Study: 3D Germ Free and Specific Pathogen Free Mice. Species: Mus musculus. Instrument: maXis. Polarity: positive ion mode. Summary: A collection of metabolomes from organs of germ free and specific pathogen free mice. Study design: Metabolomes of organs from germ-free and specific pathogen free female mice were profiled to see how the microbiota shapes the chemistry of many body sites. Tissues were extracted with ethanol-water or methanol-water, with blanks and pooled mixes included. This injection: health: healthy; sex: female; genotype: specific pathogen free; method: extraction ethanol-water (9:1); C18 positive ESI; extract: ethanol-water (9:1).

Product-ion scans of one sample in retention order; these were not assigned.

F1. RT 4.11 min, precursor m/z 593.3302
(93.0732, 228) / (107.0535, 211) / (166.0952, 222) / (189.1644, 196) / (208.0659, 246) / (216.0815, 199) / (225.1304, 199) / (227.1383, 228) / (227.1762, 275) / (231.1230, 216) / (315.0636, 208) / (315.8121, 196) / (318.2330, 199) / (325.2034, 202) / (326.1182, 199) / (332.6625, 199) / (337.2556, 208) / (343.1660, 1000) / (344.1714, 620) / (344.2402, 214) / (345.1748, 631) / (356.2148, 214) / (393.1696, 208) / (412.1979, 214) / (433.1221, 202) / (434.8033, 211) / (459.1597, 202) / (462.2701, 453) / (462.6976, 231) / (468.2533, 222) / (469.2589, 237) / (470.2678, 211) / (478.2601, 266) / (479.2497, 219) / (583.3015, 199) / (593.3292, 205)

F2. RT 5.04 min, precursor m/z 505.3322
(81.0680, 111) / (107.0842, 113) / (133.0627, 126) / (144.0962, 141) / (147.1178, 126) / (152.0537, 117) / (155.1108, 166) / (160.0816, 111) / (161.1271, 113) / (177.0967, 147) / (177.1252, 143) / (188.1511, 194) / (205.1573, 119) / (209.1441, 136) / (211.1365, 143) / (214.1249, 130) / (215.1384, 124) / (223.1272, 134) / (229.1926, 217) / (236.1714, 130) / (241.1598, 128) / (244.9903, 128) / (253.1469, 113) / (255.1664, 196) / (274.1450, 132) / (291.1594, 117) / (300.8352, 113) / (333.2097, 126) / (343.0789, 124) / (352.1142, 128) / (362.1856, 124) / (393.1139, 122) / (422.2769, 113) / (441.7608, 117) / (486.0617, 117) / (505.3361, 1000)

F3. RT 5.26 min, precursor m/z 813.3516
(97.0988, 83) / (120.0840, 86) / (123.0808, 86) / (159.1198, 77) / (160.9858, 68) / (177.1617, 70) / (192.1834, 72) / (265.1685, 74) / (277.1482, 87) / (319.2302, 77) / (341.2551, 70) / (345.2694, 86) / (355.2619, 531) / (356.2639, 145) / (371.2591, 72) / (373.2318, 82) / (373.2726, 642) / (373.3234, 153) / (374.2786, 114) / (379.6689, 74) / (390.2665, 74) / (391.2832, 1000) / (403.2044, 70) / (408.1129, 72) / (408.7034, 76) / (429.1961, 97) / (502.3498, 81) / (553.2547, 79) / (610.1616, 73) / (610.7018, 79) / (620.8187, 69) / (662.2349, 84) / (720.3511, 69) / (763.5825, 82) / (784.2867, 72) / (807.3563, 76)

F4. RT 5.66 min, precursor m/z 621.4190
(93.0713, 124) / (110.0754, 122) / (130.0714, 164) / (147.0609, 132) / (147.0777, 149) / (178.0706, 160) / (186.0903, 122) / (192.0432, 130) / (211.1021, 136) / (227.1721, 122) / (231.1339, 151) / (232.0517, 145) / (241.2034, 188) / (243.0190, 126) / (255.0705, 128) / (269.1165, 122) / (299.1349, 115) / (302.0125, 117) / (312.1560, 126) / (348.1979, 117) / (350.0475, 139) / (355.2437, 168) / (410.2648, 126) / (411.2680, 119) / (469.7453, 117) / (500.8815, 128) / (508.2624, 117) / (511.7235, 119) / (521.3010, 130) / (539.9829, 115) / (554.2992, 128) / (563.2411, 115) / (568.8454, 128) / (570.4443, 139) / (578.4196, 164) / (621.4203, 1000)

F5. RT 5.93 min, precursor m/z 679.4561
(83.0416, 90) / (97.0284, 108) / (119.0717, 89) / (129.0983, 101) / (145.0572, 69) / (161.0919, 79) / (178.0732, 79) / (189.1232, 72) / (219.1810, 82) / (243.0591, 66) / (256.9756, 65) / (265.1235, 94) / (265.1461, 96) / (279.2239, 86) / (284.0611, 82) / (294.2078, 83) / (316.1971, 69) / (327.2066, 77) / (338.2487, 73) / (339.2570, 83) / (353.2140, 87) / (363.2080, 70) / (365.1731, 115) / (370.4187, 92) / (385.1775, 82) / (390.1952, 65) / (451.7270, 76) / (538.0995, 72) / (572.3730, 82) / (592.3859, 72) / (600.9756, 65) / (611.2429, 70) / (655.2477, 80) / (662.3890, 79) / (677.3604, 85) / (679.4596, 1000)

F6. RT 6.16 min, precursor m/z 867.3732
(114.0714, 32) / (125.0605, 26) / (149.1268, 24) / (199.1124, 26) / (207.1181, 27) / (240.1087, 33) / (272.9027, 31) / (310.1013, 24) / (315.0638, 26) / (323.1313, 26) / (371.2612, 28) / (377.1677, 27) / (409.4479, 25) / (437.1939, 108) / (438.1757, 29) / (448.2444, 34) / (449.2424, 24) / (453.1673, 1000) / (453.4952, 24) / (454.1698, 244) / (454.2481, 33) / (455.1706, 106) / (455.2195, 29) / (457.1728, 24) / (467.6582, 30) / (469.1424, 30) / (481.2711, 25) / (513.2896, 32) / (536.1144, 33) / (582.1548, 26) / (624.7935, 30) / (627.3102, 26) / (654.1021, 26) / (680.5465, 27) / (714.2565, 26) / (841.3836, 31)

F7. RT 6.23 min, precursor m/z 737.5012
(105.0719, 140) / (142.9962, 154) / (145.0622, 147) / (145.1005, 161) / (179.0163, 149) / (184.0732, 564) / (185.0722, 121) / (190.0459, 121) / (231.0084, 114) / (233.1949, 135) / (237.1425, 149) / (246.1060, 118) / (252.1267, 121) / (254.1445, 154) / (294.2150, 145) / (295.1944, 123) / (300.2948, 114) / (302.2062, 149) / (308.1548, 161) / (376.2265, 204) / (413.2581, 128) / (437.1924, 514) / (438.1911, 422) / (448.7245, 142) / (461.7022, 135) / (546.3162, 130) / (553.3078, 116) / (606.7797, 121) / (614.2158, 121) / (652.2380, 126) / (665.2704, 156) / (671.2806, 126) / (698.9335, 121) / (734.7059, 130) / (735.3635, 154) / (737.5042, 1000)

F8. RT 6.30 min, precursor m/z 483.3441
(98.9856, 123) / (109.0660, 68) / (109.1014, 117) / (111.1210, 68) / (121.1108, 84) / (121.8667, 61) / (123.1155, 67) / (125.0005, 60) / (127.0827, 71) / (149.1268, 67) / (159.1327, 65) / (163.8488, 63) / (173.0228, 173) / (176.1554, 65) / (203.7706, 59) / (212.1664, 74) / (218.1671, 65) / (266.2449, 71) / (275.7573, 60) / (280.1185, 72) / (295.1943, 65) / (296.2095, 59) / (299.2579, 547) / (300.2628, 105) / (312.2596, 98) / (313.2563, 101) / (336.9948, 60) / (375.2746, 61) / (378.2456, 70) / (382.2187, 70) / (389.3087, 64) / (413.3469, 64) / (426.0934, 70) / (441.0976, 71) / (479.0976, 66) / (483.3438, 1000)

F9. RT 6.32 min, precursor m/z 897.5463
(81.0700, 86) / (138.0946, 100) / (187.1630, 64) / (195.0022, 83) / (203.0955, 91) / (229.0637, 65) / (230.1510, 62) / (264.2635, 70) / (351.0749, 67) / (351.1085, 71) / (354.2891, 65) / (359.2076, 67) / (363.1971, 85) / (369.1653, 73) / (387.1702, 70) / (415.2816, 77) / (430.9572, 65) / (434.1199, 63) / (434.3602, 79) / (437.1935, 1000) / (438.1962, 132) / (438.3090, 62) / (440.1671, 76) / (440.3047, 81) / (448.2277, 64) / (450.2669, 87) / (463.7118, 62) / (469.3277, 62) / (476.3127, 68) / (492.5880, 76) / (493.2235, 79) / (562.8262, 69) / (688.9578, 64) / (707.3036, 68) / (747.9278, 73) / (877.0065, 79)

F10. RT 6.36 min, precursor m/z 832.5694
(86.0998, 22) / (136.9987, 23) / (299.2578, 636) / (300.2599, 107) / (301.2625, 20) / (357.2798, 28) / (358.2806, 28) / (379.2221, 82) / (422.2651, 270) / (423.2699, 50) / (435.7617, 45) / (436.2617, 28) / (437.1924, 130) / (437.2661, 38) / (438.1946, 35) / (439.3144, 22) / (439.3772, 38) / (440.2766, 1000) / (441.2817, 275) / (442.2887, 64) / (443.2763, 22) / (651.5202, 42)

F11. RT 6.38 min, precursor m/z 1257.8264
(357.2760, 26) / (472.2278, 23) / (473.2413, 1000) / (474.2451, 228) / (475.2371, 295) / (476.2385, 61) / (829.5565, 47) / (830.5552, 26) / (865.5325, 421) / (866.5346, 170) / (867.5328, 133) / (868.5321, 62)

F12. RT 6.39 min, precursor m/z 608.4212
(83.0525, 79) / (129.1210, 76) / (130.0465, 85) / (160.1222, 77) / (175.1437, 82) / (181.1199, 92) / (183.1033, 97) / (205.2030, 100) / (215.1883, 98) / (241.1972, 101) / (275.1997, 92) / (326.0967, 83) / (339.2703, 164) / (340.2686, 168) / (357.1459, 82) / (357.2774, 1000) / (358.2812, 322) / (359.2870, 278) / (394.2577, 107) / (395.2852, 125) / (403.7620, 91) / (411.7704, 89) / (412.2784, 171) / (413.2954, 118) / (413.7834, 80) / (421.2782, 89) / (431.2540, 88) / (434.2979, 94) / (449.2550, 243) / (473.2113, 77) / (504.3531, 88) / (515.8237, 91) / (555.3246, 83) / (592.3235, 77) / (599.3991, 83) / (603.5211, 88)

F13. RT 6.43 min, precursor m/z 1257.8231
(266.9457, 114) / (297.0344, 95) / (339.2938, 103) / (345.0483, 107) / (357.2735, 177) / (415.2864, 130) / (454.1501, 114) / (455.7116, 137) / (462.2584, 131) / (463.8142, 91) / (471.2274, 301) / (473.2397, 1000) / (473.2916, 103) / (473.3668, 95) / (474.2440, 248) / (475.2379, 314) / (476.2419, 149) / (478.2362, 105) / (542.2671, 105) / (605.5311, 97) / (629.3578, 99) / (708.3714, 109) / (727.3206, 122) / (765.2433, 124) / (827.5902, 93) / (827.6760, 110) / (828.5317, 103) / (862.4499, 99) / (863.5193, 105) / (864.5244, 114) / (865.5224, 292) / (866.5289, 164) / (867.5291, 292) / (868.4883, 135) / (1033.8118, 126) / (1166.4138, 95)

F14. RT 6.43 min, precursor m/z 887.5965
(99.9878, 82) / (105.0718, 65) / (123.1141, 84) / (141.0960, 77) / (149.0951, 69) / (169.1090, 71) / (339.2791, 70) / (362.2163, 82) / (374.2738, 95) / (413.2679, 493) / (413.3235, 82) / (414.2658, 83) / (415.2826, 237) / (415.3536, 82) / (416.2956, 91) / (418.2756, 73) / (465.4124, 67) / (471.2327, 66) / (471.7939, 74) / (493.2564, 135) / (494.3467, 75) / (495.3047, 1000) / (496.1439, 71) / (496.3132, 328) / (497.3180, 93) / (498.2539, 130) / (498.3499, 100) / (571.2040, 75) / (627.5326, 204) / (628.5414, 135) / (630.5403, 78) / (631.2792, 84) / (721.7079, 73) / (765.7219, 104) / (849.5272, 102) / (850.3849, 87)

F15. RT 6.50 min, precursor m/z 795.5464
(86.1035, 135) / (117.0544, 111) / (151.1482, 127) / (168.9383, 107) / (175.1066, 181) / (244.1325, 117) / (259.0989, 95) / (265.2755, 99) / (267.1892, 125) / (275.0444, 109) / (285.1543, 105) / (293.1210, 103) / (293.2027, 143) / (307.1884, 119) / (319.1021, 105) / (322.2766, 111) / (368.0999, 137) / (391.2599, 97) / (422.8532, 97) / (437.1945, 111) / (458.1035, 101) / (463.2361, 97) / (464.3106, 107) / (509.2124, 115) / (526.3960, 115) / (589.3947, 95) / (590.7950, 133) / (603.6000, 105) / (606.5423, 133) / (655.5671, 147) / (656.5690, 93) / (700.0153, 101) / (739.4323, 111) / (751.6553, 151) / (777.4714, 97) / (795.5412, 1000)

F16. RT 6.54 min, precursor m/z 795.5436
(69.8968, 182) / (117.0890, 110) / (118.0914, 117) / (123.1164, 144) / (133.0951, 108) / (175.1386, 140) / (211.0389, 117) / (249.9097, 110) / (269.2636, 129) / (281.1277, 112) / (329.1374, 114) / (337.2287, 114) / (337.2725, 119) / (367.2470, 129) / (379.2130, 106) / (399.1802, 112) / (403.1776, 138) / (409.1789, 119) / (437.1490, 123) / (511.0094, 108) / (519.1072, 123) / (552.2379, 110) / (606.5554, 125) / (607.5363, 157) / (647.3940, 131) / (653.5406, 117) / (654.6317, 131) / (655.5665, 176) / (656.5676, 129) / (663.0402, 129) / (694.0602, 114) / (751.1829, 129) / (761.3947, 112) / (781.6747, 129) / (792.5944, 108) / (795.5453, 1000)

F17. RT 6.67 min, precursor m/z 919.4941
(204.0852, 320) / (274.1010, 438) / (275.1204, 371) / (292.1028, 1000) / (293.0974, 294) / (338.2363, 314) / (339.2168, 247) / (366.1364, 562) / (433.7634, 232) / (441.1598, 283) / (461.1522, 263) / (463.0695, 237) / (463.3347, 217) / (464.2552, 325) / (497.2885, 273) / (528.1902, 242) / (528.3135, 211) / (543.3368, 289) / (548.5242, 304) / (548.5853, 263) / (577.4206, 227) / (578.2473, 232) / (606.5194, 217) / (625.0266, 242) / (632.3884, 247) / (658.2721, 237) / (659.3078, 294) / (710.6287, 309) / (740.4708, 253) / (774.9907, 222) / (822.5312, 278) / (829.4954, 253) / (837.6508, 258) / (839.3661, 283) / (856.1622, 232) / (915.5375, 242)

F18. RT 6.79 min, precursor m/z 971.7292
(211.0761, 79) / (221.1543, 60) / (280.2614, 73) / (313.2737, 66) / (356.1996, 64) / (371.8051, 93) / (416.1520, 66) / (461.2576, 74) / (494.2788, 73) / (495.2118, 63) / (495.3100, 169) / (496.0836, 67) / (496.3074, 234) / (497.3042, 91) / (497.3571, 1000) / (497.4225, 63) / (498.3610, 368) / (499.2010, 71) / (499.3601, 60) / (500.3698, 73) / (502.3039, 67) / (509.1185, 62) / (515.3644, 114) / (518.3190, 232) / (519.3146, 66) / (519.4506, 62) / (520.2982, 64) / (520.3481, 70) / (538.3746, 63) / (549.5309, 71) / (582.8357, 77) / (613.2745, 77) / (617.3079, 73) / (675.3600, 73) / (822.2006, 70) / (874.2765, 89)

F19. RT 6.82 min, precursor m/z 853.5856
(100.0037, 146) / (117.0920, 172) / (168.0870, 155) / (173.1239, 148) / (184.0756, 155) / (215.1359, 122) / (245.1931, 167) / (245.2335, 127) / (263.0724, 141) / (274.0928, 148) / (318.1800, 106) / (341.2961, 139) / (351.2589, 188) / (351.2892, 181) / (352.2603, 195) / (355.0116, 136) / (377.1424, 104) / (384.1603, 104) / (399.3625, 120) / (401.1800, 111) / (433.1553, 122) / (476.2692, 106) / (481.3279, 155) / (518.3032, 106) / (519.3196, 118) / (523.2363, 118) / (530.2713, 111) / (570.2498, 106) / (601.3271, 106) / (771.4592, 108) / (808.0029, 235) / (820.5319, 120) / (849.6609, 106) / (850.0590, 120) / (851.1738, 111) / (853.5889, 1000)

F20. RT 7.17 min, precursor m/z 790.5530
(64.0912, 48) / (95.0959, 64) / (106.0502, 43) / (107.0824, 43) / (111.1172, 71) / (121.1033, 43) / (149.1318, 44) / (164.0093, 47) / (184.0735, 666) / (186.0777, 88) / (265.2526, 124) / (265.2806, 69) / (266.2526, 94) / (267.2608, 48) / (293.2000, 52) / (305.1057, 48) / (317.2059, 45) / (339.2851, 142) / (352.2860, 89) / (353.2819, 68) / (354.0986, 43) / (366.1477, 51) / (402.9940, 46) / (435.2019, 44) / (506.3422, 43) / (524.2467, 52) / (527.3737, 44) / (577.5840, 47) / (602.6201, 50) / (603.5352, 1000) / (604.5370, 573) / (605.4879, 52) / (605.5455, 318) / (606.5496, 184) / (607.5676, 99) / (787.5822, 43)

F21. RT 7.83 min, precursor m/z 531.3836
(123.1206, 94) / (135.1160, 102) / (145.1003, 104) / (145.1218, 104) / (155.0169, 154) / (175.1461, 124) / (177.0533, 100) / (184.0700, 118) / (185.0854, 142) / (194.9964, 98) / (197.1368, 81) / (214.2094, 126) / (219.1545, 91) / (230.1236, 73) / (238.8933, 63) / (242.2756, 77) / (300.1187, 104) / (331.1846, 65) / (335.2596, 89) / (336.9725, 98) / (340.9359, 93) / (341.8505, 93) / (343.2227, 104) / (358.2245, 65) / (392.2200, 102) / (393.2876, 89) / (393.3506, 67) / (411.2958, 96) / (417.2393, 79) / (437.2977, 73) / (461.4111, 98) / (479.3494, 93) / (497.3460, 65) / (528.2996, 100) / (529.4745, 81) / (531.3858, 1000)

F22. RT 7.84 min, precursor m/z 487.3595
(107.0863, 93) / (133.1040, 121) / (137.1360, 134) / (148.0628, 77) / (170.0589, 100) / (187.0295, 70) / (188.0367, 107) / (193.1272, 65) / (203.8666, 60) / (204.1420, 51) / (204.9209, 81) / (211.1482, 72) / (213.1662, 69) / (219.0691, 81) / (223.0947, 107) / (226.9443, 127) / (228.9400, 46) / (243.2822, 63) / (285.1510, 58) / (291.8021, 72) / (292.1689, 76) / (292.2708, 67) / (297.1781, 79) / (323.2846, 79) / (330.7290, 42) / (347.2338, 90) / (348.1197, 69) / (357.1943, 85) / (371.2072, 72) / (399.0364, 63) / (449.2335, 90) / (480.2333, 53) / (485.2603, 51) / (485.3172, 113) / (487.3568, 1000)

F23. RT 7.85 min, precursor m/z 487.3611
(155.9912, 53) / (173.1369, 74) / (189.0933, 41) / (190.0512, 79) / (195.8413, 44) / (207.1009, 65) / (208.0719, 72) / (218.0379, 44) / (220.9978, 56) / (226.9116, 57) / (237.0903, 38) / (239.9208, 61) / (249.9534, 70) / (263.2336, 33) / (314.9085, 31) / (319.2161, 66) / (337.0020, 52) / (363.2651, 72) / (372.8754, 55) / (385.4119, 53) / (409.3031, 57) / (415.2200, 89) / (434.1529, 31) / (458.9042, 41) / (467.3444, 58) / (468.2989, 58) / (485.3002, 44) / (485.3387, 47) / (487.3597, 1000)

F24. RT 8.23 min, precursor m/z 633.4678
(87.0394, 116) / (130.0510, 132) / (164.9166, 104) / (175.1331, 77) / (183.1247, 110) / (184.0760, 114) / (188.0396, 98) / (197.0393, 90) / (222.8901, 79) / (305.2442, 108) / (308.3150, 79) / (319.2248, 157) / (319.2622, 86) / (320.2112, 122) / (323.1883, 77) / (331.2211, 130) / (334.1252, 108) / (337.2343, 1000) / (337.2793, 202) / (337.8198, 94) / (338.2363, 330) / (339.2133, 106) / (347.1822, 116) / (358.2586, 118) / (391.0951, 81) / (403.2689, 98) / (416.7362, 130) / (451.3556, 155) / (467.1638, 118) / (471.3364, 81) / (478.3462, 77) / (588.4262, 83) / (605.5116, 79) / (631.4161, 98) / (631.4741, 104) / (633.4705, 250)

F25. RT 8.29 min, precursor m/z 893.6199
(126.0204, 161) / (130.0509, 132) / (133.1064, 132) / (157.1281, 137) / (159.1401, 147) / (185.0828, 134) / (215.1649, 161) / (243.0839, 197) / (264.2663, 274) / (265.2789, 192) / (307.1921, 142) / (316.9965, 145) / (325.1746, 140) / (375.3205, 142) / (541.2861, 153) / (548.5168, 218) / (600.6057, 134) / (604.5189, 158) / (614.6191, 250) / (628.5339, 226) / (629.5474, 189) / (632.6270, 189) / (632.7400, 158) / (633.6287, 137) / (650.6384, 245) / (651.6400, 184) / (652.6445, 208) / (696.5121, 168) / (756.5334, 192) / (762.8366, 166) / (793.6963, 200) / (810.6494, 140) / (836.6213, 158) / (872.3085, 145) / (890.5087, 134) / (893.6160, 1000)

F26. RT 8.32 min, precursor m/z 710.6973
(121.0277, 90) / (138.0573, 84) / (144.0679, 95) / (156.8838, 75) / (166.0521, 104) / (167.0311, 98) / (172.0584, 96) / (182.0400, 80) / (186.0779, 106) / (196.0584, 133) / (197.0482, 76) / (204.0867, 581) / (215.0536, 83) / (232.0873, 73) / (256.0815, 78) / (257.0880, 109) / (264.2810, 95) / (274.0901, 1000) / (274.1356, 76) / (275.0970, 153) / (282.3086, 110) / (284.1586, 102) / (292.1029, 327) / (293.0991, 214) / (310.1189, 84) / (317.2658, 75) / (434.8740, 81) / (448.1225, 75) / (469.2846, 92) / (490.3274, 90) / (505.3438, 93) / (548.5358, 222) / (585.2237, 78) / (587.4764, 96) / (657.2256, 83) / (707.4813, 90)

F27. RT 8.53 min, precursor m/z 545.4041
(101.8751, 57) / (109.0662, 87) / (120.0849, 91) / (144.8849, 104) / (168.0356, 96) / (178.0602, 118) / (180.9017, 83) / (191.0338, 110) / (203.0334, 81) / (237.1457, 89) / (243.1370, 69) / (295.1945, 93) / (309.1677, 69) / (339.2210, 106) / (341.2744, 51) / (349.2117, 53) / (382.2345, 79) / (389.2149, 55) / (418.3006, 75) / (422.3557, 71) / (431.3002, 100) / (447.2312, 83) / (458.0662, 55) / (460.3835, 69) / (462.3434, 51) / (485.3621, 53) / (514.8586, 89) / (528.0541, 73) / (543.4072, 94) / (545.4012, 1000)

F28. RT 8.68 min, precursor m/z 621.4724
(97.0639, 59) / (101.9414, 62) / (117.0891, 57) / (149.1367, 64) / (151.0777, 56) / (155.1064, 67) / (159.0050, 56) / (189.0034, 66) / (195.0523, 68) / (223.0998, 57) / (227.0886, 61) / (235.2029, 71) / (248.1061, 52) / (259.2404, 61) / (274.1011, 57) / (295.2971, 58) / (317.2662, 50) / (337.1229, 56) / (337.2332, 415) / (338.1602, 56) / (338.2421, 110) / (338.2831, 50) / (339.1606, 52) / (339.2364, 49) / (339.2959, 79) / (345.2557, 51) / (355.1656, 49) / (453.3307, 49) / (489.0083, 51) / (592.4598, 57) / (601.5082, 63) / (605.4539, 51) / (619.3616, 49) / (619.4026, 73) / (619.5150, 49) / (621.4686, 1000)

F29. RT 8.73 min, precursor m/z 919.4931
(93.0828, 130) / (137.0291, 118) / (167.0269, 122) / (168.0689, 108) / (173.0664, 127) / (181.1102, 151) / (204.0258, 139) / (204.0853, 199) / (205.0977, 130) / (256.1225, 147) / (274.0923, 544) / (275.1074, 98) / (276.1106, 120) / (292.1022, 1000) / (293.1043, 120) / (310.1175, 102) / (366.1408, 235) / (369.3563, 106) / (453.5164, 104) / (454.1474, 153) / (495.1944, 112) / (518.2646, 104) / (531.5309, 116) / (548.5418, 157) / (549.5391, 130) / (550.5498, 133) / (566.5369, 161) / (568.5659, 335) / (657.2391, 293) / (710.5958, 263) / (750.5436, 159) / (760.4788, 100) / (782.5673, 100) / (782.6719, 112) / (872.2036, 108) / (915.3459, 106)

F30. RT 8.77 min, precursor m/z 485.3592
(83.0487, 113) / (118.0845, 71) / (120.0932, 73) / (137.0101, 93) / (148.1158, 82) / (151.8796, 70) / (161.1244, 59) / (162.0202, 87) / (163.1467, 79) / (173.1339, 50) / (175.1485, 61) / (177.1615, 73) / (189.1338, 77) / (193.1711, 61) / (201.1648, 51) / (202.1657, 89) / (205.1911, 97) / (217.1928, 62) / (219.1747, 87) / (227.1716, 59) / (229.2045, 75) / (256.2618, 85) / (257.2269, 51) / (299.6707, 79) / (315.2817, 78) / (325.8052, 62) / (329.2047, 69) / (343.1670, 62) / (386.1645, 86) / (393.1924, 70) / (396.2927, 52) / (417.2914, 87) / (441.3385, 82) / (483.3853, 57) / (483.4834, 75) / (485.3584, 1000)

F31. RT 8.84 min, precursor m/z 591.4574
(107.0823, 126) / (112.0760, 93) / (118.0848, 122) / (170.0798, 126) / (184.0701, 95) / (184.8909, 99) / (196.9528, 118) / (203.1833, 116) / (210.8913, 88) / (219.1400, 103) / (222.1903, 91) / (225.1125, 86) / (232.1365, 101) / (237.1638, 156) / (243.2018, 112) / (253.0743, 118) / (257.1542, 86) / (274.9985, 78) / (283.9939, 69) / (292.1930, 107) / (293.2094, 234) / (294.2111, 112) / (310.3098, 301) / (321.2380, 223) / (348.3017, 122) / (354.7531, 107) / (448.2106, 135) / (454.3633, 78) / (475.7530, 109) / (549.3214, 74) / (561.3273, 122) / (574.4917, 84) / (585.7429, 78) / (589.3770, 72) / (589.5642, 74) / (591.4592, 1000)

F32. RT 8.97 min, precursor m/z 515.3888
(93.0828, 73) / (122.1126, 98) / (137.0803, 65) / (139.9932, 85) / (149.0564, 96) / (153.0016, 78) / (153.1393, 78) / (154.9057, 60) / (159.0148, 47) / (166.1645, 73) / (215.1183, 93) / (219.1753, 95) / (235.1964, 85) / (237.2281, 93) / (259.1888, 63) / (268.9372, 76) / (283.2617, 45) / (290.1104, 66) / (307.1410, 80) / (330.6715, 49) / (350.2894, 48) / (385.3027, 54) / (391.2053, 62) / (391.9921, 51) / (405.4595, 65) / (446.7768, 96) / (453.2624, 56) / (458.3295, 54) / (466.2278, 65) / (468.6646, 55) / (484.2585, 54) / (488.6516, 70) / (496.2743, 48) / (497.2357, 69) / (513.3793, 65) / (515.3913, 1000)

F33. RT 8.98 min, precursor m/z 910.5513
(77.0388, 182) / (117.0911, 210) / (137.1292, 176) / (184.1133, 170) / (283.0163, 1000) / (284.0202, 306) / (292.0979, 173) / (301.0357, 213) / (301.7466, 142) / (305.9816, 309) / (309.7794, 179) / (326.0820, 151) / (329.9056, 161) / (341.3034, 185) / (342.3067, 167) / (476.1694, 167) / (480.2556, 145) / (483.3710, 157) / (484.1667, 154) / (532.0488, 167) / (534.6288, 151) / (592.4590, 210) / (605.5426, 210) / (624.3116, 148) / (649.5149, 299) / (650.5383, 287) / (650.6800, 231) / (666.6530, 191) / (685.4402, 148) / (746.5420, 154) / (754.5146, 157) / (808.7421, 167) / (811.6928, 198) / (832.6478, 161) / (901.1711, 145) / (908.5918, 235)

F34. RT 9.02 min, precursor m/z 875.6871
(131.0798, 63) / (161.1323, 67) / (194.1202, 86) / (280.9239, 67) / (305.9911, 90) / (321.9992, 80) / (324.9953, 79) / (334.3140, 66) / (397.3863, 58) / (402.2513, 72) / (402.7100, 62) / (411.3443, 63) / (429.2871, 64) / (437.1440, 67) / (439.5120, 68) / (449.0145, 61) / (449.3406, 900) / (450.3428, 418) / (467.2881, 68) / (467.3469, 1000) / (467.4517, 60) / (467.7136, 83) / (468.3534, 343) / (469.3488, 67) / (485.3611, 58) / (520.1891, 58) / (579.3757, 66) / (586.4836, 62) / (600.6978, 69) / (626.5182, 60) / (626.5630, 61) / (782.5606, 62) / (783.5583, 66) / (805.5336, 60) / (810.6052, 79) / (813.6227, 58)

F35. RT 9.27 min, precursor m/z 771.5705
(115.9282, 148) / (164.0118, 139) / (184.0746, 853) / (195.0050, 260) / (200.1292, 104) / (204.0856, 134) / (215.1593, 110) / (275.2032, 121) / (321.1798, 123) / (339.2847, 161) / (341.3000, 174) / (342.3093, 143) / (361.2678, 137) / (384.0281, 134) / (391.7012, 115) / (406.3088, 101) / (411.2159, 143) / (419.3419, 148) / (476.8120, 143) / (627.5359, 284) / (628.5330, 227) / (629.5519, 1000) / (630.0120, 156) / (630.5533, 205) / (631.5598, 669) / (633.5876, 123) / (699.4750, 130) / (709.5109, 115) / (710.5166, 130) / (713.3276, 104) / (751.2263, 115) / (753.5764, 205) / (756.5466, 251) / (760.5771, 117) / (769.4503, 101) / (769.5733, 150)

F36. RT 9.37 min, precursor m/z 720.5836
(83.0870, 81) / (97.0657, 63) / (107.0042, 64) / (120.9643, 70) / (151.1508, 81) / (164.0109, 107) / (171.1184, 85) / (179.1812, 71) / (184.0735, 1000) / (185.0720, 79) / (186.1229, 86) / (237.1452, 79) / (240.2504, 108) / (243.2918, 70) / (251.1806, 75) / (279.2636, 81) / (280.2915, 66) / (282.2752, 60) / (333.1777, 89) / (339.2919, 61) / (376.2919, 83) / (390.2899, 86) / (413.3307, 73) / (419.2562, 64) / (441.2479, 75) / (508.3656, 68) / (577.5190, 218) / (578.5125, 84) / (579.5246, 90) / (582.5530, 68) / (607.3760, 64) / (681.4797, 195) / (698.3605, 61) / (717.4531, 68) / (717.5490, 63) / (718.4904, 73)

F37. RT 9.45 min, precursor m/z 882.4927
(61.9497, 135) / (69.0532, 106) / (159.1148, 135) / (159.1374, 131) / (181.1312, 119) / (184.0765, 230) / (213.1661, 119) / (232.1755, 117) / (249.9530, 104) / (264.2630, 124) / (283.9972, 171) / (303.9833, 146) / (305.9812, 1000) / (306.9768, 225) / (307.0768, 101) / (313.2944, 101) / (326.0208, 119) / (339.2823, 122) / (341.3008, 200) / (405.2507, 108) / (525.3564, 135) / (552.5120, 110) / (574.4146, 140) / (591.3070, 122) / (605.5499, 117) / (620.5860, 146) / (627.5280, 250) / (638.4909, 106) / (651.5463, 158) / (693.5661, 115) / (747.5333, 108) / (753.5897, 149) / (763.5936, 108) / (843.4707, 113) / (879.5674, 104) / (882.4911, 277)

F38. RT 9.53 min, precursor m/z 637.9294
(57.0322, 315) / (65.9811, 309) / (87.0440, 1000) / (99.0755, 359) / (115.0735, 348) / (117.0888, 321) / (145.0865, 431) / (157.1227, 354) / (166.1210, 348) / (167.0600, 343) / (175.1172, 337) / (175.1382, 326) / (199.1571, 343) / (200.1192, 321) / (201.1481, 403) / (203.1255, 862) / (204.1562, 304) / (205.1373, 326) / (229.1444, 321) / (253.1560, 276) / (258.1399, 315) / (258.1612, 343) / (261.1664, 625) / (319.2096, 625) / (327.3360, 309) / (339.2826, 309) / (461.2744, 293) / (504.3526, 276) / (514.9883, 332) / (516.3516, 265) / (533.3237, 354) / (589.3497, 287) / (596.4666, 265) / (618.4094, 304) / (635.3895, 271)

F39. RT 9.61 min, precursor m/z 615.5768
(87.0413, 88) / (90.0622, 103) / (117.0911, 99) / (138.0643, 93) / (144.0798, 141) / (168.1102, 82) / (177.1091, 130) / (197.1141, 84) / (214.0788, 103) / (233.1857, 84) / (247.1986, 122) / (257.0651, 107) / (275.2129, 78) / (279.1744, 122) / (299.0628, 93) / (315.2367, 103) / (322.2422, 93) / (374.0933, 97) / (419.2237, 122) / (421.2448, 130) / (447.0164, 122) / (470.3920, 107) / (476.7900, 143) / (479.2760, 82) / (485.3354, 122) / (495.2077, 120) / (504.3444, 185) / (529.1779, 80) / (530.2897, 88) / (565.1776, 126) / (599.5103, 105) / (612.3301, 80) / (613.3231, 88) / (613.3832, 107) / (613.4965, 101) / (615.5785, 1000)

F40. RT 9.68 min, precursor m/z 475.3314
(49.9515, 74) / (54.9529, 65) / (83.0869, 74) / (132.0147, 60) / (133.0995, 76) / (137.0593, 116) / (138.1553, 70) / (150.0871, 56) / (179.0002, 71) / (184.9828, 76) / (187.1058, 59) / (187.1439, 57) / (195.0937, 54) / (215.1335, 88) / (216.1361, 120) / (217.1874, 70) / (228.1393, 104) / (229.1388, 56) / (229.1628, 76) / (229.9218, 77) / (230.1522, 82) / (232.1395, 71) / (242.1520, 75) / (243.1572, 308) / (258.1849, 1000) / (259.1894, 289) / (260.2077, 60) / (261.0579, 74) / (291.0760, 102) / (291.7411, 88) / (379.2899, 59) / (427.2716, 58) / (450.2877, 60) / (473.2774, 79) / (473.3093, 77) / (473.3455, 122)
